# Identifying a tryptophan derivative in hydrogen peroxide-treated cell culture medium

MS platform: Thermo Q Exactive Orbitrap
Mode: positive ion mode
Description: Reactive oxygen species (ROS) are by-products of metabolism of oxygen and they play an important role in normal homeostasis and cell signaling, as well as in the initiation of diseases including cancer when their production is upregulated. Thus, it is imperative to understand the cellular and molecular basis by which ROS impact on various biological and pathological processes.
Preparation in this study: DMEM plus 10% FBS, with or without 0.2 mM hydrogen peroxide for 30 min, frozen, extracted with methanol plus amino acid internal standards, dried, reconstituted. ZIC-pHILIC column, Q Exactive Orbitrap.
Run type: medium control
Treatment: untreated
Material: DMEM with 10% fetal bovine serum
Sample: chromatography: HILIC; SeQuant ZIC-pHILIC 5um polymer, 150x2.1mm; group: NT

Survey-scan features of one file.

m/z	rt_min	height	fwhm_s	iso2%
245.112	11.92	3.2e5	15	109
275.052	11.92	2.1e5	9	-
85.042	11.92	1.7e5	21	-
326.039	11.92	1.5e5	12	-
212.150	11.92	1.2e5	22	-
118.131	11.92	1.2e5	14	-
156.112	11.92	7.5e4	25	-
128.032	11.92	6.2e4	9	-
714.126	11.92	5.8e4	7	-
165.126	11.92	5.6e4	23	-
439.072	11.92	4.7e4	12	-
99.056	11.92	4.1e4	27	-
236.148	11.92	2.8e4	56	-
395.108	11.94	3.3e5	12	-
150.014	11.94	1.0e5	12	-
315.057	11.94	5.3e4	11	-
138.055	11.94	4.9e4	7	-
86.065	11.94	4.8e4	15	-
183.383	11.94	4.4e4	16	-
136.048	11.94	3.0e4	12	-
206.078	11.96	2.0e5	12	-
417.090	11.96	7.9e4	15	-
312.001	11.96	6.3e4	11	-
111.056	11.96	4.8e4	115	-
185.114	11.96	4.6e4	9	-
202.977	11.96	4.0e4	11	-
176.103	11.99	3.3e5	12	-
608.088	11.99	3.2e5	13	-
234.024	11.99	3.0e5	13	-
132.077	11.99	2.4e5	12	-
290.019	11.99	2.3e5	11	-
204.086	11.99	2.3e5	15	-
213.039	11.99	1.9e5	12	-
205.081	11.99	1.5e5	11	-
626.111	11.99	1.5e5	13	-
325.042	11.99	1.3e5	15	-
625.114	11.99	1.2e5	13	-
423.078	11.99	1.0e5	9	-
445.059	11.99	6.8e4	8	-
138.055	11.99	6.5e4	9	-
630.069	11.99	6.4e4	13	-
455.074	11.99	5.6e4	11	-
237.995	11.99	5.5e4	13	-
183.771	11.99	3.8e4	7	-
184.375	11.99	3.6e4	8	-
117.068	11.99	3.3e4	32	-
145.013	11.99	3.2e4	22	-
98.060	11.99	3.1e4	27	-
241.154	11.99	3.0e4	98	-
653.048	11.99	2.7e4	8	-
340.027	12.01	2.8e5	31	-
159.076	12.01	1.4e5	11	-
164.084	12.01	1.3e5	60	-
216.014	12.01	1.3e5	13	-
631.067	12.01	8.3e4	13	-
114.066	12.01	6.5e4	9	-
221.116	12.01	5.0e4	251	-
113.071	12.01	4.3e4	29	-
144.065	12.01	4.3e4	11	-
213.094	12.01	3.8e4	20	-
257.149	12.01	3.6e4	22	-
325.055	12.03	4.2e4	13	-
256.094	12.03	3.2e4	15	-
230.186	12.03	3.1e4	13	-
260.052	12.05	1.7e5	12	-
309.093	12.05	8.4e4	47	-
615.153	12.05	5.8e4	13	-
136.062	12.05	5.0e4	115	-
324.058	12.05	4.7e4	13	-
185.123	12.05	2.9e4	14	-
616.150	12.07	7.1e4	12	-
277.115	12.07	6.7e4	22	-
261.049	12.07	3.9e4	11	-
147.983	12.07	3.7e4	139	-
252.087	12.07	3.5e4	14	-
279.158	12.07	3.0e4	17	-
98.072	12.07	2.9e4	121	-
358.121	12.07	2.8e4	7	-
184.102	12.07	2.8e4	7	-
403.133	12.07	2.7e4	16	-
118.086	12.09	2.1e5	56	-
120.102	12.09	1.2e5	15	-
246.155	12.09	8.2e4	15	-
402.141	12.09	7.6e4	19	-
139.050	12.09	5.9e4	33	-
247.152	12.09	5.3e4	11	-
282.034	12.09	3.6e4	12	-
278.112	12.12	8.1e4	22	-
164.091	12.12	4.9e4	40	-
251.090	12.12	2.9e4	22	-
360.149	12.14	1.5e5	15	-
331.069	12.14	1.5e5	60	-
381.078	12.14	2.7e4	13	-
365.104	12.16	2.8e5	15	-
171.005	12.16	6.3e4	13	-
192.987	12.16	5.1e4	11	-
191.066	12.16	3.2e4	13	-
248.982	12.16	2.8e4	10	-
231.097	12.19	2.3e5	14	67
218.149	12.19	1.5e5	11	-
212.152	12.19	6.5e4	12	-
165.127	12.19	3.9e4	7	-
215.222	12.19	3.3e4	51	-
281.056	12.19	3.2e4	32	-
276.118	12.19	2.6e4	12	-
232.094	12.21	3.1e5	12	-
330.072	12.21	1.0e5	61	-
124.041	12.21	6.4e4	26	-
149.031	12.21	3.9e4	15	-
214.968	12.21	3.4e4	12	-
228.036	12.23	6.5e4	34	-
219.146	12.23	5.7e4	15	-
195.036	12.23	5.5e4	15	-
164.981	12.23	5.2e4	104	-
166.980	12.23	4.7e4	52	-
193.031	12.23	3.1e4	12	-
160.097	12.23	3.0e4	149	-
195.042	12.23	2.9e4	16	-
260.073	12.23	2.9e4	11	-
562.193	12.23	2.8e4	12	-
150.034	12.25	3.6e5	15	-
100.022	12.25	1.4e5	15	-
304.174	12.25	3.1e4	14	-
105.043	12.25	2.7e4	54	-
162.984	12.28	1.1e5	90	-
218.021	12.28	9.8e4	15	-
165.049	12.28	4.9e4	41	-
134.081	12.28	4.4e4	12	-
214.014	12.30	2.8e5	12	-
430.029	12.30	8.7e4	27	-
124.041	12.30	7.2e4	30	-
428.036	12.30	6.7e4	28	-
235.996	12.30	6.7e4	13	-
139.050	12.30	6.1e4	33	-
240.003	12.30	4.0e4	13	-
125.071	12.30	3.9e4	354	-
103.026	12.30	3.6e4	16	-
236.089	12.30	3.1e4	15	-
170.055	12.30	2.7e4	30	-
451.014	12.30	2.6e4	19	-
178.059	12.32	3.0e4	34	-
162.929	12.32	3.0e4	31	-
235.092	12.32	3.0e4	15	-
231.026	12.32	2.9e4	12	-
276.167	12.34	3.7e4	20	-
275.170	12.34	3.2e4	12	-
429.033	12.37	1.3e5	30	-
172.071	12.37	4.8e4	12	-
406.690	12.37	4.0e4	23	-
121.958	12.37	3.4e4	56	-
95.061	12.39	1.5e5	768	-
282.117	12.39	4.2e4	12	-
253.007	12.39	4.0e4	23	-
304.099	12.39	3.8e4	9	-
397.183	12.39	3.5e4	26	-
582.272	12.39	2.8e4	34	-
181.083	12.39	2.6e4	15	-
600.283	12.41	6.1e4	41	-
144.950	12.41	3.2e4	34	-
203.223	12.43	2.9e5	35	-
128.954	12.43	2.3e5	31	-
190.992	12.43	1.1e5	11	-
137.984	12.43	6.2e4	37	-
193.094	12.43	4.6e4	34	-
96.958	12.43	2.9e4	38	-
212.974	12.43	2.7e4	9	-
186.943	12.43	2.7e4	27	-
101.108	12.46	3.9e4	22	-
146.165	12.48	6.2e4	38	-
120.972	12.48	3.6e4	29	-
339.079	12.52	2.7e4	12	-
406.188	12.55	1.4e5	27	-
325.055	12.55	7.3e4	12	-
324.058	12.55	6.3e4	14	-
158.154	12.57	1.9e5	158	-
262.150	12.57	1.0e5	12	-
122.006	12.57	5.5e4	40	-
97.029	12.57	3.4e4	16	-
165.049	12.57	3.1e4	28	-
338.075	12.59	3.5e5	12	-
250.050	12.59	2.2e5	39	-
263.145	12.59	3.8e4	34	-
112.051	12.59	3.8e4	44	-
379.036	12.61	1.9e5	13	-
88.076	12.61	1.8e5	47	-
212.151	12.61	7.6e4	21	-
156.112	12.61	4.9e4	22	-
379.024	12.61	4.3e4	10	-
414.046	12.61	4.1e4	13	-
176.092	12.61	3.5e4	50	-
165.126	12.61	3.4e4	23	-
289.161	12.61	3.4e4	12	-
107.090	12.61	3.3e4	21	-
249.044	12.61	3.1e4	15	-
145.014	12.61	3.0e4	29	-
395.001	12.61	2.9e4	11	-
335.184	12.61	2.7e4	11	-
234.144	12.64	5.6e4	11	-
261.155	12.64	4.0e4	13	-
691.121	12.64	2.9e4	11	-
194.102	12.64	2.7e4	45	-
143.039	12.66	3.0e4	29	-
98.985	12.68	1.0e5	17	-
293.083	12.68	9.0e4	11	-
212.039	12.68	7.1e4	26	-
204.134	12.68	4.8e4	13	-
373.029	12.68	4.3e4	11	-
309.164	12.71	1.7e5	10	-
243.026	12.71	8.1e4	27	-
283.018	12.71	7.9e4	26	-
109.029	12.71	6.4e4	13	-
278.063	12.71	4.1e4	25	-
317.179	12.71	3.1e4	10	-
184.118	12.73	1.6e5	21	-
124.041	12.76	6.8e4	19	-
217.949	12.76	3.6e4	22	-
184.117	12.78	1.0e5	6	-
340.027	12.78	8.1e4	32	-
139.050	12.78	5.4e4	14	-
295.149	12.78	3.3e4	13	-
220.925	12.80	7.5e4	22	-
276.920	12.80	3.9e4	78	-
164.930	12.80	3.2e4	24	-
232.139	12.83	5.2e4	19	-
178.992	12.85	7.7e4	12	-
157.011	12.85	3.6e4	12	-
184.028	12.89	1.7e5	33	-
261.036	12.91	7.4e4	29	-
184.119	12.94	1.4e5	13	-
212.152	12.98	7.6e4	13	-
316.893	12.98	3.7e4	44	-
300.983	12.98	3.7e4	21	-
205.081	13.00	1.1e5	14	15
256.927	13.00	9.2e4	39	-
273.036	13.00	6.7e4	20	-
254.938	13.00	6.3e4	77	-
380.857	13.00	4.2e4	43	-
171.005	13.00	3.2e4	14	-
313.028	13.00	2.9e4	18	-
206.078	13.03	9.7e4	15	-
124.041	13.03	4.5e4	30	-
278.909	13.05	6.1e4	40	-
268.102	13.08	6.4e4	14	-
184.209	13.08	5.2e4	7	-
212.262	13.08	2.6e4	10	-
184.117	13.13	2.1e5	22	-
212.150	13.13	1.1e5	21	-
179.048	13.13	3.5e4	48	-
224.071	13.13	3.0e4	11	-
310.085	13.15	2.7e5	88	4
406.005	13.15	2.1e5	15	-
405.008	13.15	1.7e5	14	-
223.074	13.15	1.3e5	14	-
423.032	13.15	1.2e5	15	-
589.043	13.15	7.4e4	14	-
244.066	13.15	7.0e4	14	-
212.040	13.15	5.8e4	12	-
666.035	13.15	3.4e4	14	-
276.074	13.15	3.1e4	15	-
568.058	13.15	2.8e4	11	-
422.035	13.17	9.0e4	17	-
260.043	13.17	5.2e4	12	-
301.070	13.17	4.3e4	15	-
219.026	13.17	3.3e4	15	-
358.020	13.17	3.0e4	15	-
398.993	13.17	3.0e4	15	-
360.081	13.17	2.8e4	11	-
184.027	13.19	2.0e5	22	-
383.115	13.19	1.7e5	14	-
212.038	13.19	1.1e5	26	-
311.083	13.19	8.1e4	103	-
590.040	13.19	7.8e4	15	-
301.016	13.19	4.8e4	17	-
172.116	13.19	4.8e4	25	-
313.107	13.19	4.6e4	108	-
281.029	13.19	3.9e4	12	-
399.064	13.19	3.1e4	8	-
398.067	13.19	2.8e4	8	-
285.092	13.19	2.7e4	15	-
193.987	13.22	4.2e4	76	-
414.970	13.22	3.2e4	15	-
74.061	13.24	1.1e5	164	-
186.016	13.24	5.6e4	23	-
323.010	13.24	4.2e4	18	-
192.063	13.26	2.8e5	13	-
191.066	13.26	2.6e5	13	-
291.129	13.31	1.8e5	11	-
240.924	13.31	5.5e4	70	-
176.037	13.33	9.7e4	12	-
316.960	13.35	2.7e4	45	-
180.044	13.37	8.5e4	27	-
139.050	13.37	6.7e4	56	-
300.983	13.37	4.2e4	44	-
184.119	13.44	8.0e4	12	-
274.013	13.44	7.8e4	21	-
212.152	13.44	6.8e4	12	-
278.021	13.44	4.0e4	19	-
145.014	13.44	2.8e4	20	-
184.028	13.46	9.1e4	6	-
295.149	13.46	7.7e4	14	-
88.040	13.46	3.6e4	16	-
200.029	13.49	3.7e5	11	-
134.045	13.49	3.5e5	10	-
283.018	13.49	2.0e5	14	-
261.036	13.49	1.9e5	12	-
278.063	13.49	1.8e5	12	-
309.164	13.49	1.5e5	14	-
127.039	13.49	1.0e5	12	-
243.026	13.49	1.0e5	14	-
428.091	13.49	9.1e4	14	-
427.094	13.49	7.5e4	14	-
432.111	13.49	5.1e4	14	-
160.037	13.49	4.7e4	10	-
436.118	13.49	4.2e4	15	-
431.101	13.49	4.1e4	14	-
159.040	13.49	3.6e4	10	-
317.179	13.49	3.1e4	14	-
199.032	13.51	2.5e5	11	4
225.015	13.51	1.3e5	12	-
89.037	13.51	3.2e4	14	-
432.098	13.51	3.0e4	15	-
207.005	13.54	3.2e4	12	-
277.102	13.56	2.9e4	12	-
184.118	13.58	7.7e4	18	-
278.099	13.58	4.9e4	12	-
279.096	13.58	3.4e4	11	-
295.093	13.58	2.7e4	14	-
442.146	13.60	1.1e5	12	-
422.035	13.60	3.2e4	25	-
203.006	13.63	1.5e5	49	-
124.041	13.63	4.5e4	12	-
142.948	13.72	3.4e5	45	-
218.984	13.72	1.3e5	53	-
309.092	13.72	1.0e5	10	-
300.891	13.72	6.8e4	46	-
262.906	13.72	5.6e4	42	-
201.972	13.72	3.5e4	44	-
145.013	13.72	3.3e4	16	-
297.916	13.72	2.6e4	45	-
198.943	13.74	1.5e5	78	-
128.954	13.74	4.3e4	29	-
217.950	13.76	4.6e4	43	-
74.085	13.79	6.3e4	14	-
291.094	13.81	6.8e4	19	-
164.930	13.81	5.5e4	43	-
144.950	13.81	3.3e4	31	-
323.068	13.81	2.6e4	14	-
220.925	13.83	8.7e4	44	-
323.566	13.83	5.5e4	15	-
124.041	13.83	5.0e4	27	-
290.097	13.85	5.1e4	19	-
340.080	13.88	5.3e4	14	-
341.077	13.90	8.3e4	11	-
102.103	13.92	3.0e4	20	-
261.036	13.94	5.0e4	12	-
233.914	13.99	1.1e5	79	-
406.188	13.99	2.8e4	16	-
243.140	14.02	1.3e5	17	-
243.638	14.02	1.1e5	19	-
156.138	14.02	9.1e4	771	-
139.050	14.02	6.0e4	33	-
318.892	14.02	2.9e4	13	-
238.037	14.04	6.2e4	12	-
212.150	14.06	1.3e5	15	-
277.127	14.06	2.8e4	683	-
355.018	14.06	2.8e4	12	-
244.136	14.09	3.3e4	19	-
294.154	14.12	9.0e4	621	-
184.119	14.12	8.3e4	27	-
635.140	14.12	6.4e4	17	-
307.678	14.12	5.9e4	9	-
213.094	14.12	5.8e4	9	-
419.314	14.12	5.5e4	723	-
228.195	14.12	4.6e4	643	-
250.050	14.12	4.2e4	26	-
259.160	14.12	4.0e4	24	-
645.174	14.12	2.8e4	19	-
621.185	14.14	3.6e5	13	-
310.091	14.14	3.3e5	23	-
618.175	14.14	2.0e5	14	-
636.137	14.14	1.8e5	16	-
619.178	14.14	1.6e5	13	-
637.134	14.14	1.2e5	17	-
712.121	14.14	1.1e5	17	-
713.119	14.14	9.4e4	16	18
278.099	14.14	9.2e4	13	-
313.096	14.14	8.7e4	16	-
485.112	14.14	8.0e4	13	-
279.096	14.14	6.2e4	12	-
484.115	14.14	5.9e4	14	-
677.066	14.14	5.6e4	14	59
299.068	14.14	4.5e4	12	-
275.566	14.14	4.3e4	19	-
734.104	14.14	3.9e4	19	-
290.145	14.14	2.8e4	13	-
658.145	14.14	2.8e4	13	-
309.590	14.17	3.5e5	16	-
212.038	14.17	1.3e5	16	-
620.182	14.17	1.2e5	13	-
104.088	14.17	9.8e4	10	-
